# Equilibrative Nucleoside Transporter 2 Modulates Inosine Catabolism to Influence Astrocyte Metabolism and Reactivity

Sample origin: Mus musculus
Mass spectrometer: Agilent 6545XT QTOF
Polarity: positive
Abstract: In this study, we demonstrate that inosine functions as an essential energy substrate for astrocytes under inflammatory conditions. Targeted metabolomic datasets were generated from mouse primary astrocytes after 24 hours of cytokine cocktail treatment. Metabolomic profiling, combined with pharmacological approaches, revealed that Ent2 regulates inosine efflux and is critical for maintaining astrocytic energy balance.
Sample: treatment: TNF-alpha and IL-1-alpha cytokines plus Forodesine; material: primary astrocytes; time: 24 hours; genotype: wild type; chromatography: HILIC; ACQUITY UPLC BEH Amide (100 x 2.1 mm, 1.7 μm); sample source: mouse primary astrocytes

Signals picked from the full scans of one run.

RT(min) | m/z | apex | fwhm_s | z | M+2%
2.51 | 134.060 | 2.6e3 | 5 | - | -
2.51 | 141.138 | 7.4e3 | 19 | - | -
2.51 | 260.006 | 3.6e3 | 7 | 1 | 31
2.52 | 227.223 | 5.7e4 | 35 | 1 | 1
2.52 | 215.223 | 4.1e4 | 11 | 1 | -
2.52 | 158.165 | 2.2e4 | 17 | - | -
2.52 | 342.123 | 7.8e3 | 3 | 1 | -
2.52 | 98.096 | 7.7e3 | 22 | 1 | -
2.52 | 203.223 | 6.3e3 | 14 | 1 | -
2.52 | 139.123 | 4.6e3 | 43 | 1 | -
2.53 | 84.081 | 4.3e4 | 20 | - | -
2.53 | 204.044 | 1.4e4 | 3 | 1 | 4
2.53 | 129.139 | 1.1e4 | 16 | - | -
2.53 | 101.017 | 8.5e3 | 3 | - | -
2.53 | 112.112 | 4.0e3 | 17 | - | -
2.53 | 123.081 | 1.4e3 | 44 | - | -
2.54 | 93.012 | 1.4e5 | 9 | 1 | 3
2.54 | 89.108 | 9.9e3 | 18 | 1 | -
2.54 | 133.032 | 1.4e3 | 8 | - | -
2.54 | 96.080 | 1.4e3 | 42 | - | -
2.55 | 75.001 | 1.0e4 | 9 | - | -
2.55 | 75.986 | 9.6e3 | 9 | - | -
2.55 | 86.060 | 4.2e3 | 4 | - | -
2.55 | 85.028 | 3.6e3 | 10 | - | -
2.55 | 198.087 | 1.9e3 | 3 | - | -
2.55 | 138.066 | 1.8e3 | 17 | - | -
2.56 | 218.139 | 3.4e4 | 8 | 1 | -
2.56 | 72.081 | 6.5e3 | 32 | - | -
2.56 | 300.100 | 1.5e3 | 3 | - | -
2.56 | 336.068 | 7.9e3 | 3 | 1 | 9
2.56 | 330.059 | 3.4e3 | 3 | - | -
2.56 | 171.077 | 2.4e3 | 3 | - | -
2.56 | 85.085 | 1.9e3 | 21 | - | -
2.56 | 198.197 | 1.5e3 | 18 | - | -
2.57 | 146.165 | 6.3e3 | 18 | - | -
2.57 | 358.049 | 2.1e3 | 4 | - | -
2.58 | 59.060 | 1.9e3 | 16 | - | -
2.59 | 139.051 | 1.3e4 | 3 | 1 | -
2.59 | 121.040 | 2.2e3 | 3 | - | -
2.60 | 95.060 | 1.5e3 | 3 | - | -
2.60 | 201.088 | 1.5e3 | 2 | - | -
2.61 | 239.106 | 1.8e4 | 3 | 1 | 4
2.61 | 141.066 | 4.2e3 | 3 | - | -
2.61 | 219.043 | 2.1e3 | 4 | - | -
2.61 | 261.088 | 2.1e3 | 3 | - | -
2.61 | 75.055 | 1.5e3 | 3 | - | -
2.63 | 104.071 | 2.2e3 | 25 | - | -
2.63 | 130.159 | 1.7e3 | 43 | - | -
2.64 | 97.065 | 1.5e3 | 43 | - | -
2.65 | 342.195 | 2.1e3 | 3 | 1 | -
2.65 | 197.176 | 2.1e3 | 3 | - | -
2.65 | 201.100 | 1.6e3 | 16 | - | -
2.66 | 111.091 | 8.0e3 | 11 | 1 | -
2.66 | 186.087 | 3.3e3 | 4 | - | -
2.66 | 144.102 | 1.7e3 | 11 | - | -
2.66 | 200.095 | 6.1e3 | 14 | - | -
2.66 | 83.060 | 2.5e3 | 45 | - | -
2.67 | 118.087 | 5.7e5 | 10 | 1 | -
2.67 | 156.048 | 6.4e3 | 3 | 1 | -
2.67 | 89.042 | 3.1e3 | 3 | - | -
2.68 | 204.116 | 2.9e4 | 3 | 1 | 3
2.68 | 187.090 | 8.9e3 | 3 | 1 | 4
2.68 | 173.074 | 6.5e3 | 3 | 1 | -
2.68 | 170.129 | 5.3e3 | 3 | 1 | -
2.68 | 114.037 | 1.6e3 | 3 | - | -
2.69 | 260.069 | 6.3e3 | 4 | 1 | -
2.69 | 224.128 | 4.6e3 | 44 | - | -
2.70 | 99.081 | 2.9e3 | 43 | - | -
2.71 | 125.107 | 1.8e3 | 44 | - | -
2.72 | 273.175 | 2.9e4 | 3 | 1 | 3
2.73 | 169.985 | 6.3e3 | 26 | - | -
2.73 | 90.091 | 4.1e3 | 5 | - | -
2.75 | 148.004 | 4.0e3 | 8 | - | -
2.75 | 165.054 | 2.0e3 | 7 | 1 | -
2.75 | 182.081 | 1.7e3 | 7 | - | -
2.76 | 211.069 | 2.6e3 | 5 | - | -
2.76 | 84.045 | 2.2e3 | 5 | - | -
2.76 | 103.086 | 2.0e3 | 8 | - | -
2.76 | 185.960 | 1.6e3 | 25 | - | -
2.77 | 74.096 | 1.4e4 | 3 | 1 | -
2.77 | 130.050 | 4.7e3 | 5 | 1 | -
2.77 | 136.075 | 3.0e3 | 7 | 1 | -
2.77 | 129.102 | 2.4e3 | 6 | - | -
2.79 | 262.164 | 6.0e3 | 7 | - | -
2.79 | 276.138 | 2.2e3 | 5 | 1 | -
2.80 | 266.233 | 1.8e3 | 4 | 1 | -
2.81 | 99.092 | 3.5e3 | 2 | - | -
2.82 | 138.056 | 2.7e3 | 5 | - | -
2.83 | 215.223 | 2.2e4 | 6 | - | -
2.83 | 129.139 | 6.5e3 | 7 | 1 | -
2.83 | 146.165 | 5.6e3 | 5 | 1 | -
2.83 | 112.112 | 2.6e3 | 7 | - | -
2.83 | 229.155 | 2.0e3 | 5 | - | -
2.84 | 204.123 | 2.2e4 | 2 | - | -
2.84 | 170.129 | 1.1e4 | 2 | - | -
2.84 | 85.028 | 3.1e3 | 2 | - | -
2.84 | 59.060 | 2.3e3 | 2 | - | -
2.87 | 104.108 | 7.5e6 | 4 | 1 | -
2.87 | 60.081 | 6.5e3 | 4 | - | -
2.87 | 88.076 | 4.0e3 | 4 | - | -
2.89 | 148.114 | 1.6e4 | 7 | - | -
2.89 | 147.118 | 3.1e3 | 7 | - | -
2.93 | 134.118 | 3.9e3 | 3 | - | -
2.93 | 136.075 | 1.5e3 | 5 | - | -
2.94 | 200.095 | 1.8e3 | 8 | - | -
2.95 | 204.123 | 5.8e4 | 5 | 1 | 1
2.95 | 111.091 | 3.4e3 | 22 | - | -
2.96 | 85.028 | 6.5e3 | 5 | - | -
2.97 | 118.086 | 6.0e3 | 21 | 1 | -
3.01 | 141.066 | 1.4e3 | 4 | - | -
3.01 | 120.102 | 1.8e3 | 10 | - | -
3.01 | 239.106 | 1.7e3 | 4 | - | -
3.03 | 59.060 | 1.9e3 | 12 | - | -
3.05 | 251.037 | 4.1e3 | 3 | - | -
3.05 | 523.047 | 3.1e3 | 4 | 1 | 16
3.05 | 108.012 | 2.5e3 | 4 | - | -
3.05 | 398.031 | 1.7e3 | 4 | - | -
3.06 | 126.022 | 8.2e4 | 4 | 1 | 3
3.06 | 148.004 | 7.4e3 | 5 | - | -
3.06 | 773.075 | 3.4e3 | 3 | 1 | 27
3.06 | 501.065 | 1.5e3 | 3 | - | -
3.08 | 271.158 | 2.1e3 | 9 | 1 | -
3.08 | 131.118 | 1.4e3 | 7 | - | -
3.09 | 114.092 | 3.9e3 | 7 | 1 | -
3.10 | 200.176 | 1.6e4 | 5 | 1 | -
3.10 | 157.134 | 7.8e3 | 5 | 1 | -
3.10 | 260.069 | 2.8e3 | 5 | - | -
3.11 | 112.076 | 1.5e3 | 7 | - | -
3.11 | 143.117 | 2.8e3 | 6 | - | -
3.12 | 137.071 | 5.5e4 | 7 | 1 | -
3.12 | 164.128 | 4.2e3 | 9 | 1 | -
3.12 | 94.065 | 2.4e3 | 10 | - | -
3.13 | 124.025 | 1.6e3 | 11 | - | -
3.14 | 98.975 | 7.8e3 | 10 | - | -
3.14 | 138.091 | 3.6e3 | 22 | - | -
3.14 | 125.107 | 1.5e3 | 22 | - | -
3.15 | 116.071 | 5.6e4 | 8 | 1 | -
3.15 | 224.128 | 5.2e3 | 20 | 1 | -
3.15 | 90.091 | 1.7e3 | 6 | - | -
3.16 | 112.112 | 1.0e4 | 21 | - | -
3.16 | 139.123 | 5.6e3 | 21 | - | -
3.16 | 70.066 | 4.3e3 | 11 | - | -
3.16 | 58.065 | 2.7e3 | 11 | - | -
3.16 | 159.168 | 2.7e3 | 12 | - | -
3.16 | 198.197 | 2.5e3 | 21 | - | -
3.16 | 97.076 | 2.0e3 | 21 | - | -
3.16 | 72.081 | 1.2e4 | 21 | 1 | -
3.16 | 98.097 | 1.1e4 | 21 | - | -
3.16 | 82.065 | 1.6e3 | 20 | - | -
3.17 | 227.224 | 7.5e4 | 20 | - | -
3.17 | 141.138 | 1.1e4 | 21 | 1 | -
3.17 | 147.169 | 1.7e3 | 12 | - | -
3.18 | 115.123 | 4.9e3 | 21 | - | -
3.18 | 116.107 | 3.7e3 | 9 | - | -
3.18 | 86.060 | 1.5e3 | 10 | - | -
3.19 | 128.953 | 3.4e3 | 7 | - | -
3.19 | 84.045 | 2.7e3 | 5 | - | -
3.19 | 211.069 | 1.9e3 | 4 | - | -
3.20 | 158.166 | 3.7e4 | 12 | - | -
3.20 | 89.108 | 1.5e4 | 13 | - | -
3.20 | 130.050 | 7.1e3 | 5 | 1 | -
3.20 | 228.226 | 6.4e3 | 21 | - | -
3.20 | 110.096 | 2.1e3 | 13 | - | -
3.20 | 83.060 | 1.9e3 | 21 | - | -
3.21 | 176.092 | 3.8e3 | 6 | 1 | -
3.21 | 99.081 | 2.0e3 | 11 | - | -
3.21 | 194.102 | 1.5e3 | 6 | - | -
3.21 | 290.128 | 6.3e3 | 7 | - | -
3.21 | 96.080 | 1.4e3 | 21 | - | -
3.23 | 84.081 | 7.1e4 | 21 | 1 | -
3.23 | 144.927 | 2.2e3 | 9 | - | -
3.23 | 81.045 | 1.5e3 | 4 | - | -
3.24 | 215.223 | 1.1e5 | 21 | 1 | -
3.24 | 146.165 | 2.8e4 | 12 | - | -
3.24 | 127.123 | 1.2e4 | 21 | 1 | -
3.25 | 129.139 | 3.3e4 | 13 | 1 | -
3.25 | 203.223 | 2.0e4 | 21 | 1 | -
3.25 | 257.197 | 5.8e3 | 3 | 1 | -
3.25 | 160.901 | 4.0e3 | 3 | - | -
3.26 | 314.787 | 4.3e3 | 2 | - | -
3.26 | 370.753 | 3.1e3 | 2 | - | -
3.26 | 452.699 | 1.9e3 | 2 | - | -
3.26 | 316.785 | 1.4e3 | 2 | - | -
3.28 | 176.876 | 1.4e5 | 3 | 1 | 14
3.28 | 94.930 | 1.9e4 | 4 | - | -
3.28 | 96.928 | 2.4e3 | 5 | - | -
3.28 | 412.764 | 2.2e3 | 2 | - | -
3.28 | 330.818 | 2.0e3 | 2 | - | -
3.28 | 510.741 | 1.7e3 | 2 | - | -
3.29 | 526.772 | 2.0e3 | 2 | - | -
3.29 | 374.827 | 1.7e3 | 4 | - | -
3.29 | 192.907 | 1.6e3 | 5 | - | -
3.29 | 608.717 | 1.6e3 | 2 | - | -
3.29 | 706.693 | 1.4e3 | 3 | 1 | 78
3.30 | 568.782 | 6.9e3 | 4 | 1 | 49
3.30 | 372.829 | 6.0e3 | 4 | - | -
3.30 | 470.805 | 3.7e3 | 4 | 1 | 40
3.30 | 290.883 | 3.5e3 | 4 | - | -
3.30 | 486.837 | 1.7e3 | 4 | - | -
3.30 | 584.813 | 1.5e3 | 5 | - | -
3.30 | 804.670 | 1.5e3 | 3 | 1 | 98
3.31 | 666.759 | 7.8e3 | 4 | 1 | 56
3.31 | 764.736 | 6.2e3 | 5 | 1 | 69
3.32 | 136.940 | 1.5e5 | 16 | 1 | 9
3.32 | 862.712 | 3.3e3 | 6 | 1 | 86
3.32 | 1060.662 | 1.8e3 | 7 | 1 | 41
3.33 | 234.918 | 9.9e4 | 21 | 1 | 14
3.33 | 960.689 | 3.6e3 | 7 | 1 | 108
3.33 | 1058.666 | 1.4e3 | 9 | 1 | -
3.34 | 332.895 | 1.3e5 | 22 | - | -
3.34 | 334.892 | 2.5e4 | 21 | 1 | 6
3.34 | 430.871 | 1.0e4 | 22 | - | -
3.34 | 1158.640 | 1.8e3 | 8 | 1 | 38
3.34 | 1156.642 | 1.5e3 | 8 | 1 | -
3.35 | 724.801 | 1.0e4 | 16 | 1 | 51
3.35 | 626.825 | 5.9e4 | 20 | 1 | 42
3.36 | 528.848 | 5.3e4 | 21 | 1 | 31
3.36 | 822.778 | 7.8e3 | 20 | - | -
3.36 | 333.897 | 3.9e3 | 23 | - | -
3.36 | 432.869 | 3.2e3 | 23 | - | -
3.36 | 532.844 | 2.1e3 | 23 | - | -
3.37 | 920.754 | 5.6e3 | 21 | 1 | -
3.37 | 824.776 | 4.2e3 | 21 | 1 | -
3.37 | 630.821 | 3.1e3 | 21 | - | -
3.39 | 1018.730 | 2.6e3 | 21 | - | -
3.40 | 1020.729 | 2.1e3 | 21 | - | -
3.40 | 922.752 | 3.7e3 | 21 | 1 | 30
3.70 | 806.803 | 1.8e3 | 4 | - | -
3.70 | 512.874 | 6.6e3 | 4 | - | -
3.70 | 610.851 | 5.7e3 | 3 | - | -
3.70 | 612.848 | 2.2e3 | 3 | - | -
3.70 | 708.826 | 1.8e3 | 4 | - | -
3.70 | 514.872 | 1.8e3 | 4 | - | -
3.71 | 316.920 | 1.9e4 | 2 | 1 | 15
3.71 | 414.897 | 5.0e3 | 3 | - | -
3.71 | 594.876 | 4.3e3 | 2 | - | -
3.71 | 692.853 | 1.9e3 | 1 | - | -
3.71 | 790.829 | 1.7e3 | 2 | - | -
3.72 | 218.943 | 1.3e4 | 2 | - | -
3.72 | 480.926 | 5.6e3 | 1 | - | -
3.72 | 496.900 | 5.4e3 | 1 | - | -
3.72 | 398.923 | 3.1e3 | 2 | - | -
3.72 | 160.901 | 1.7e3 | 2 | - | -
3.72 | 498.898 | 1.4e3 | 1 | - | -
3.73 | 300.946 | 1.4e4 | 2 | - | -
3.73 | 464.952 | 6.9e3 | 2 | - | -
3.73 | 546.954 | 6.7e3 | 1 | - | -
3.73 | 562.928 | 4.9e3 | 2 | - | -
3.73 | 628.957 | 3.8e3 | 1 | - | -
3.73 | 726.934 | 3.4e3 | 1 | - | -
3.73 | 382.948 | 2.6e3 | 1 | - | -
3.73 | 808.936 | 2.1e3 | 1 | - | -
3.73 | 302.945 | 1.6e3 | 2 | - | -
3.73 | 890.939 | 1.6e3 | 1 | - | -
3.73 | 972.942 | 1.4e3 | 2 | - | -
3.74 | 710.960 | 3.3e3 | 2 | - | -
3.74 | 792.963 | 2.5e3 | 2 | - | -
3.74 | 956.968 | 1.8e3 | 2 | 1 | -
3.75 | 940.995 | 2.7e3 | 4 | - | -
3.77 | 925.021 | 4.7e3 | 3 | 1 | -
3.77 | 1007.023 | 3.0e3 | 3 | 1 | -
3.78 | 515.008 | 2.1e4 | 4 | 1 | 2
3.78 | 433.005 | 1.9e4 | 4 | 1 | -
3.78 | 679.013 | 1.4e4 | 4 | 1 | 3
3.78 | 597.010 | 1.2e4 | 4 | 1 | -
3.78 | 761.016 | 9.7e3 | 4 | 1 | 4
3.78 | 843.018 | 5.5e3 | 3 | 1 | -
3.78 | 1089.026 | 1.4e3 | 3 | 1 | -
3.79 | 268.999 | 9.3e4 | 4 | 1 | -
3.79 | 186.995 | 2.0e4 | 4 | 1 | -
3.79 | 694.987 | 5.9e3 | 5 | 1 | 8
3.79 | 612.983 | 5.3e3 | 3 | 1 | -
3.79 | 776.989 | 4.3e3 | 4 | 1 | -
3.79 | 351.001 | 2.6e3 | 4 | - | -
3.79 | 858.992 | 2.5e3 | 4 | 1 | -
3.79 | 702.974 | 2.4e3 | 2 | - | -
3.79 | 784.976 | 2.2e3 | 2 | - | -
3.79 | 620.971 | 1.9e3 | 3 | - | -
3.79 | 866.978 | 1.5e3 | 3 | - | -
3.80 | 284.973 | 3.4e4 | 3 | 1 | 5
3.80 | 104.993 | 3.2e4 | 3 | 1 | -
3.80 | 530.981 | 9.3e3 | 3 | 1 | 6
3.80 | 448.978 | 8.8e3 | 3 | 1 | 8
3.80 | 202.970 | 7.7e3 | 3 | - | -
3.80 | 292.960 | 5.0e3 | 3 | - | -
3.80 | 546.954 | 3.6e3 | 3 | 1 | 16
3.80 | 366.975 | 2.7e3 | 3 | - | -
3.80 | 538.968 | 2.6e3 | 2 | - | -
3.80 | 628.957 | 2.5e3 | 2 | 1 | -
3.80 | 710.960 | 2.4e3 | 3 | - | -
3.80 | 456.965 | 2.3e3 | 3 | - | -
3.80 | 718.947 | 2.0e3 | 2 | - | -
3.80 | 636.944 | 2.0e3 | 2 | - | -
3.80 | 800.950 | 1.8e3 | 2 | - | -
3.80 | 128.953 | 1.3e4 | 4 | - | -
3.80 | 300.946 | 9.6e3 | 3 | 1 | 12
3.80 | 464.952 | 3.6e3 | 3 | 1 | 14
3.80 | 120.966 | 3.5e3 | 3 | - | -
3.80 | 554.942 | 2.6e3 | 3 | - | -
3.80 | 472.939 | 2.2e3 | 3 | - | -
3.80 | 562.928 | 1.8e3 | 3 | - | -
3.80 | 382.949 | 1.6e3 | 3 | - | -
3.80 | 652.918 | 1.5e3 | 2 | - | -
3.80 | 726.934 | 1.5e3 | 3 | - | -
3.80 | 644.930 | 1.5e3 | 3 | - | -
3.81 | 136.940 | 1.8e4 | 4 | - | -
3.81 | 308.933 | 7.1e3 | 3 | 1 | -
3.81 | 218.943 | 4.9e3 | 3 | - | -
3.81 | 138.938 | 2.1e3 | 4 | - | -
3.81 | 570.915 | 2.0e3 | 3 | - | -
3.81 | 480.925 | 1.9e3 | 3 | - | -
3.81 | 488.913 | 1.6e3 | 3 | - | -
3.82 | 324.907 | 5.1e3 | 3 | - | -
3.82 | 316.919 | 3.2e3 | 3 | - | -
3.82 | 78.956 | 1.7e3 | 4 | - | -
3.83 | 144.927 | 2.0e4 | 5 | - | -
3.83 | 332.894 | 1.7e3 | 3 | - | -
3.84 | 348.868 | 1.5e3 | 4 | - | -
3.85 | 160.901 | 2.7e4 | 9 | - | -
3.85 | 94.930 | 3.8e3 | 8 | - | -
3.85 | 162.899 | 2.5e3 | 10 | - | -
3.87 | 176.875 | 1.3e4 | 15 | - | -
3.88 | 178.874 | 2.6e3 | 16 | - | -
3.90 | 404.776 | 1.4e3 | 9 | - | -
3.91 | 282.839 | 1.6e3 | 12 | - | -
4.00 | 146.118 | 2.3e4 | 6 | 1 | -
4.00 | 87.045 | 5.1e3 | 7 | - | -
4.00 | 102.055 | 1.6e3 | 5 | - | -
4.02 | 84.045 | 4.6e4 | 5 | 1 | -
4.02 | 130.050 | 1.3e4 | 4 | 1 | -
4.04 | 385.128 | 2.2e3 | 6 | - | -
4.04 | 86.060 | 1.6e3 | 4 | - | -
4.08 | 160.134 | 8.6e3 | 7 | - | -
4.12 | 296.067 | 3.7e5 | 6 | 1 | 4
4.12 | 280.093 | 1.0e5 | 6 | 1 | 1
4.12 | 553.169 | 3.1e4 | 3 | 1 | 5
4.12 | 236.993 | 2.0e4 | 5 | 1 | 5
4.12 | 221.018 | 1.4e4 | 6 | 1 | -
4.12 | 515.213 | 9.6e3 | 3 | 1 | -
4.12 | 284.106 | 9.3e3 | 5 | 1 | -
4.12 | 537.194 | 9.0e3 | 3 | 1 | -
4.12 | 166.063 | 9.0e3 | 5 | 1 | -
4.12 | 400.039 | 6.5e3 | 6 | 1 | 11
4.12 | 442.086 | 3.7e3 | 6 | 1 | 12
4.12 | 523.198 | 2.4e3 | 4 | - | -
4.12 | 199.036 | 1.6e3 | 6 | - | -
4.12 | 384.065 | 1.5e3 | 6 | - | -
4.13 | 258.111 | 2.1e6 | 6 | 1 | 1
4.13 | 104.107 | 2.0e5 | 6 | 1 | -
4.13 | 184.073 | 4.4e4 | 5 | 1 | -
4.13 | 86.096 | 2.8e4 | 6 | 1 | -
4.13 | 125.000 | 2.4e4 | 5 | 1 | -
4.13 | 362.084 | 1.9e4 | 5 | 1 | 3
4.13 | 361.087 | 2.8e3 | 6 | - | -
4.13 | 98.985 | 2.7e3 | 5 | - | -
4.13 | 283.110 | 1.9e3 | 5 | - | -
4.13 | 230.922 | 1.5e3 | 6 | - | -
4.13 | 399.043 | 1.5e3 | 6 | - | -
4.14 | 404.130 | 5.7e3 | 5 | 1 | 5
4.14 | 386.120 | 2.3e3 | 6 | 1 | -
4.21 | 269.233 | 1.6e3 | 18 | 1 | -
4.23 | 369.213 | 3.5e3 | 8 | 1 | -
4.24 | 139.123 | 6.4e3 | 92 | - | -
4.25 | 357.213 | 5.2e3 | 10 | 1 | -
4.26 | 538.109 | 5.4e3 | 4 | 1 | 9
4.30 | 112.112 | 8.8e3 | 75 | 1 | -
4.30 | 82.065 | 1.7e3 | 91 | - | -
4.40 | 127.123 | 1.2e4 | 75 | - | -
4.40 | 85.085 | 3.0e3 | 91 | - | -
4.40 | 198.197 | 2.9e3 | 83 | - | -
4.40 | 141.139 | 1.1e4 | 83 | - | -
4.41 | 129.139 | 2.4e4 | 75 | 1 | -
4.41 | 203.223 | 4.7e3 | 71 | 1 | -
4.42 | 84.081 | 7.0e4 | 83 | - | -
4.42 | 98.097 | 1.1e4 | 91 | - | -
4.48 | 258.181 | 1.7e3 | 6 | - | -
4.50 | 423.100 | 2.6e4 | 3 | 1 | 5
4.50 | 461.054 | 2.8e3 | 3 | 1 | 13
4.50 | 421.085 | 5.9e4 | 3 | 1 | -
4.50 | 459.040 | 7.2e3 | 3 | 1 | -
4.50 | 443.066 | 2.8e3 | 3 | 1 | -
4.53 | 85.028 | 2.9e3 | 4 | - | -
4.54 | 84.045 | 1.6e5 | 3 | 1 | -
4.54 | 102.055 | 2.2e4 | 3 | 1 | -
4.54 | 130.050 | 1.2e4 | 4 | 1 | -
4.54 | 148.060 | 5.2e3 | 4 | - | -
4.54 | 56.050 | 3.0e3 | 4 | - | -
4.54 | 245.954 | 2.5e3 | 4 | - | -
4.54 | 261.928 | 2.0e3 | 4 | - | -
4.54 | 223.973 | 1.6e3 | 4 | - | -
4.57 | 110.096 | 1.8e3 | 90 | - | -
4.59 | 176.875 | 4.8e3 | 32 | - | -
4.64 | 231.938 | 1.5e3 | 4 | - | -
4.66 | 96.081 | 1.4e3 | 91 | - | -
4.68 | 227.114 | 4.0e3 | 5 | 1 | -
4.68 | 156.077 | 3.2e3 | 5 | - | -
4.68 | 110.071 | 3.1e3 | 7 | - | -
4.70 | 98.060 | 2.9e3 | 3 | - | -
4.70 | 144.065 | 1.8e3 | 3 | - | -
4.74 | 160.901 | 4.2e3 | 32 | - | -
